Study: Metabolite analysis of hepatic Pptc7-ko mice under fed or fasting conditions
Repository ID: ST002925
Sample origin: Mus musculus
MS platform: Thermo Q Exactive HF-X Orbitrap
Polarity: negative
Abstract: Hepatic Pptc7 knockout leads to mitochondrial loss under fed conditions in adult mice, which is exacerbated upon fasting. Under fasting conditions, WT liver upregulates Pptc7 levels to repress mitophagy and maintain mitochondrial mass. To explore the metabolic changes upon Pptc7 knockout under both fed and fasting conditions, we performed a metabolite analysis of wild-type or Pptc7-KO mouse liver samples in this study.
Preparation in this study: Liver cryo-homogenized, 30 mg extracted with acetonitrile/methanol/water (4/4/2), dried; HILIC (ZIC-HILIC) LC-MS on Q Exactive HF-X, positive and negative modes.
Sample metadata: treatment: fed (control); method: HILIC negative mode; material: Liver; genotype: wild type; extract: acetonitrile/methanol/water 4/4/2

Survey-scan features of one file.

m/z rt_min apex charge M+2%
137.9855 22.22 1.8e6 - -
232.8609 22.22 1.2e6 - -
227.2013 22.22 1.2e6 - -
140.9851 22.22 8.3e5 - -
154.9662 22.22 6.2e5 - -
452.8171 22.23 4.5e6 - -
284.2674 22.23 4.1e6 - -
393.8500 22.23 1.2e6 - -
492.7991 22.23 7.5e5 - -
310.9973 22.23 6.2e5 - -
352.2232 22.23 5.9e5 - -
496.8246 22.24 1.3e6 - -
452.8716 22.24 1.1e6 - -
88.0393 22.24 1.1e6 - -
276.9302 22.24 1.0e6 - -
457.2292 22.24 8.7e5 - -
512.8382 22.25 4.9e6 1 25
471.8273 22.25 1.3e6 - -
232.9866 22.25 1.3e6 1 -
485.2823 22.25 1.2e6 1 -
454.8139 22.25 9.7e5 - -
513.7830 22.25 6.3e5 - -
436.8572 22.26 3.2e6 1 -
453.8167 22.26 1.3e6 - -
435.8059 22.26 8.3e5 - -
232.6942 22.27 4.2e6 - -
233.1515 22.27 2.9e6 1 -
310.5473 22.27 2.1e6 - -
292.5670 22.27 2.1e6 - -
154.8758 22.27 2.1e6 - -
311.2524 22.27 1.6e6 - -
101.0597 22.27 1.6e6 - -
293.2119 22.27 1.5e6 1 -
155.1241 22.27 1.4e6 - -
232.9928 22.27 8.4e5 - -
172.8095 22.27 7.9e5 - -
233.6921 22.27 6.6e5 - -
370.4057 22.27 6.5e5 - -
295.9415 22.27 5.9e5 - -
115.0754 22.28 6.2e5 - -
85.0033 22.28 1.5e6 - -
232.9895 22.28 1.1e6 1 -
136.9350 22.28 6.7e5 - -
351.2206 22.29 2.9e6 - -
199.1697 22.29 2.5e6 - -
281.2482 22.29 2.2e6 - -
91.0290 22.29 1.0e6 - -
279.2325 22.29 9.2e5 1 -
116.9275 22.30 4.9e6 - -
84.9501 22.30 4.4e6 - -
379.2519 22.30 2.0e6 - -
134.0462 22.30 1.4e6 - -
429.1976 22.30 1.0e6 - -
269.2484 22.30 7.1e5 - -
253.2171 22.31 8.1e5 - -
277.9272 22.31 6.0e5 - -
124.0063 22.32 2.9e6 - -
158.9109 22.33 1.0e6 - -
129.0911 22.34 8.0e5 - -
241.2169 22.34 6.1e5 - -
248.9729 22.35 2.8e6 - -
93.0084 22.35 1.4e6 - -
157.1224 22.36 9.6e5 - -
233.1589 22.37 9.1e5 - -
91.0291 22.37 1.2e6 - -
73.0284 22.38 3.4e6 - -
143.1068 22.38 6.3e5 - -
124.0006 22.40 3.3e6 - -
73.0284 22.42 3.4e6 - -
75.0077 22.42 7.3e5 - -
232.8629 22.42 6.6e5 - -
269.2121 22.42 5.9e5 - -
124.0006 22.43 3.2e6 - -
85.0032 22.43 1.5e6 - -
83.0240 22.43 6.5e5 - -
91.0290 22.45 1.2e6 - -
73.0284 22.46 3.4e6 - -
140.9853 22.47 7.1e5 - -
171.1382 22.48 6.1e5 - -
85.0033 22.53 1.7e6 - -
91.0291 22.55 1.1e6 - -
162.9815 22.57 2.5e6 - -
376.8904 22.58 1.1e6 - -
365.2667 22.58 9.6e5 - -
124.0006 22.60 3.5e6 - -
135.9700 22.60 3.0e6 - -
129.0547 22.60 6.2e5 - -
140.9073 22.62 1.1e6 - -
146.8494 22.62 1.1e6 - -
141.1231 22.62 6.7e5 - -
147.0791 22.62 6.3e5 - -
435.8605 22.65 4.4e6 - -
93.0083 22.65 1.5e6 - -
374.8397 22.65 1.1e6 - -
654.8078 22.65 6.7e5 - -
314.8731 22.66 3.1e6 - -
392.9050 22.66 2.9e6 - -
594.7868 22.66 1.2e6 - -
333.8834 22.66 6.2e5 - -
136.9902 22.67 1.9e6 - -
337.2358 22.70 1.5e6 - -
315.8724 22.72 7.1e5 - -
114.9352 22.74 3.0e6 - -
93.0083 22.74 1.4e6 - -
116.9334 22.77 1.3e6 - -
117.9276 22.77 7.8e5 - -
450.8341 22.79 8.7e5 - -
374.9482 22.80 6.7e5 - -
91.0291 22.81 1.2e6 - -
119.9459 22.81 1.0e6 - -
135.9700 22.83 2.6e6 - -
91.0291 22.87 1.2e6 - -
135.9700 22.88 2.5e6 - -
93.0084 22.88 1.3e6 - -
116.9714 22.88 6.6e5 - -
223.0195 22.91 3.4e6 - -
231.9430 22.91 7.4e5 - -
124.0006 22.92 3.8e6 - -
332.8836 22.92 2.7e6 - -
414.8867 22.92 2.3e6 1 15
474.8535 22.92 2.2e6 - -
336.9095 22.92 2.0e6 - -
375.8937 22.92 1.7e6 - -
516.8097 22.92 1.4e6 1 25
396.8761 22.92 1.1e6 - -
534.8202 22.92 1.1e6 - -
68.0131 22.92 1.1e6 - -
672.7640 22.92 5.8e5 - -
120.0373 22.93 6.6e5 - -
387.0259 22.93 6.5e5 - -
456.8429 22.94 1.2e6 1 -
217.0024 22.94 6.5e5 - -
123.9010 22.95 9.7e5 - -
146.9075 22.95 7.5e5 - -
174.0011 22.95 6.2e5 - -
147.9620 22.95 6.2e5 - -
116.0244 22.96 1.6e6 - -
148.9692 22.96 9.2e5 - -
102.0186 22.96 8.1e5 - -
254.9607 22.97 4.4e6 - -
156.9899 22.97 3.3e6 1 8
244.8968 22.97 2.0e6 - -
396.9305 22.97 1.5e6 - -
317.9018 22.97 7.0e5 - -
276.9425 22.97 6.9e5 - -
330.9015 22.97 6.0e5 - -
336.9635 22.97 5.8e5 - -
254.9062 22.99 2.1e6 - -
305.0228 22.99 2.0e6 - -
316.9235 22.99 1.3e6 - -
475.8531 22.99 6.2e5 - -
